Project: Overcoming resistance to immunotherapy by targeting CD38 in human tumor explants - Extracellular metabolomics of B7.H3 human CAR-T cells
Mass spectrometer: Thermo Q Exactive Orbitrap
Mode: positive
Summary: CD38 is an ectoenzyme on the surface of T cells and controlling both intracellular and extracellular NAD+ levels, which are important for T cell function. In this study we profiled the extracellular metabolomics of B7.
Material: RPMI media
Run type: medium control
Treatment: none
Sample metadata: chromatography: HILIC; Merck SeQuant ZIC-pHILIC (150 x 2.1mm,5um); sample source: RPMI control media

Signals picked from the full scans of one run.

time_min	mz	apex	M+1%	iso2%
13.52	129.102	9.4e6	5	-
13.54	147.113	3.4e8	7	-
13.54	155.127	1.3e7	-	-
13.54	137.104	7.0e6	-	-
13.54	358.201	4.1e6	15	6
13.69	131.090	4.3e6	-	-
13.73	128.071	4.4e6	-	-
13.77	130.098	3.8e6	-	-
13.86	116.071	7.4e6	-	-
13.88	128.071	4.1e6	-	-
13.90	175.110	7.3e6	-	-
13.96	175.111	1.2e7	-	-
14.00	197.101	6.8e6	8	-
14.04	127.098	6.8e6	-	-
14.06	175.119	1.7e9	6	-
14.06	130.098	1.8e7	5	-
14.06	158.093	1.7e7	6	-
14.06	116.071	1.3e7	6	-
14.06	70.065	3.8e6	-	-
14.08	349.231	3.3e7	14	1
14.08	176.116	2.3e7	-	-
14.08	185.127	1.5e7	-	-
14.08	523.343	5.9e6	21	4
14.09	175.112	1.1e7	-	-
14.09	219.109	7.7e6	-	-
14.17	386.207	3.9e6	-	-
14.19	371.213	5.0e6	-	-
14.27	175.129	4.9e6	-	-
14.27	128.071	3.8e6	-	-
14.40	118.086	5.9e6	-	-
14.40	128.071	4.3e6	-	-
14.48	189.135	2.7e7	8	1
14.56	118.086	5.6e6	-	-
14.60	186.222	1.2e7	13	-
14.93	118.086	5.5e6	-	-
15.15	156.077	3.7e6	-	-
15.36	119.082	5.1e6	5	-
15.80	132.102	9.5e6	7	-
15.80	118.086	6.3e6	6	-
17.36	118.086	4.8e6	-	-
17.38	165.087	4.4e7	5	1
17.65	168.946	8.2e7	2	-
17.65	208.939	1.9e7	2	-
17.65	129.957	8.3e6	-	-
17.65	128.949	5.1e6	-	-
17.67	130.958	5.0e6	-	-
17.68	234.918	2.2e8	3	1
17.68	380.875	8.6e7	4	-
17.68	570.848	1.4e7	11	5
17.68	530.830	1.4e7	6	4
17.68	654.830	1.2e7	8	-
17.68	358.893	1.2e7	-	-
17.68	592.803	1.1e7	10	-
17.68	614.811	1.1e7	8	4
17.68	420.867	6.1e6	-	-
17.68	760.793	5.3e6	10	-
17.68	764.739	4.2e6	11	-
17.68	354.895	3.9e6	-	-
17.70	128.954	7.0e8	-	-
17.70	274.910	2.2e8	3	2
17.70	340.882	1.3e8	4	2
17.70	446.846	6.1e7	5	3
17.70	486.839	3.4e7	6	3
17.70	552.811	3.0e7	6	-
17.70	424.865	2.8e7	5	3
17.70	402.883	2.8e7	5	-
17.70	508.847	1.7e7	8	-
17.70	486.865	1.5e7	7	-
17.70	676.811	1.2e7	9	5
17.70	636.793	1.1e7	9	5
17.70	314.903	1.1e7	3	-
17.70	464.883	1.0e7	-	-
17.70	658.775	9.4e6	8	-
17.70	632.848	8.7e6	11	-
17.70	548.866	7.8e6	12	-
17.70	526.884	7.1e6	-	-
17.70	782.776	6.4e6	11	7
17.70	720.776	5.9e6	10	6
17.70	906.777	5.5e6	14	-
17.72	592.829	1.3e7	8	-
17.72	296.918	1.1e7	6	3
17.72	698.793	9.5e6	10	-
17.72	738.812	7.0e6	10	5
17.72	800.812	6.2e6	16	-
17.72	804.758	4.8e6	13	-
17.76	318.900	2.9e7	-	-
17.76	252.928	1.3e7	-	-
17.76	716.830	8.4e6	-	-
17.76	822.795	6.4e6	-	-
17.76	884.795	4.6e6	12	-
17.88	128.959	6.2e6	-	-
17.88	212.936	4.2e6	-	-
17.90	144.928	4.5e6	-	-
17.91	128.949	5.0e6	-	-
18.05	396.849	1.2e7	4	6
18.05	462.821	6.2e6	6	8
18.07	290.884	3.1e7	3	7
18.07	356.856	1.7e7	4	7
18.07	78.956	8.7e6	-	-
18.07	334.874	5.7e6	4	7
18.07	418.857	3.8e6	6	7
18.09	250.892	3.9e7	2	7
18.09	160.902	3.2e7	-	-
18.09	184.920	1.6e7	-	-
18.11	144.928	1.2e8	1	8
18.11	412.823	5.1e6	4	13
18.12	306.858	1.3e7	3	13
18.12	78.956	9.5e6	-	-
18.12	372.830	7.3e6	4	14
18.12	162.900	6.4e6	1	-
18.12	176.875	5.0e6	-	-
18.14	266.866	1.7e7	3	15
18.18	200.894	7.1e6	-	-
18.22	160.902	5.4e7	1	14
18.22	282.840	7.8e6	2	22
18.22	322.832	5.2e6	-	-
18.24	176.876	1.2e7	1	22
18.24	94.930	6.8e6	-	-
18.28	124.087	8.3e6	-	-
18.75	128.954	6.0e6	-	-
19.39	124.087	6.5e6	-	-
19.41	128.954	1.7e7	-	-
19.41	234.918	4.3e6	-	-
19.41	274.911	4.1e6	-	-
19.43	175.119	8.6e6	-	-
19.43	186.222	6.5e6	13	1
19.69	212.095	1.5e7	-	-
19.71	291.640	4.4e6	26	-
19.83	132.102	6.1e6	6	-
19.95	221.125	1.2e7	-	-
19.95	118.086	6.2e6	-	-
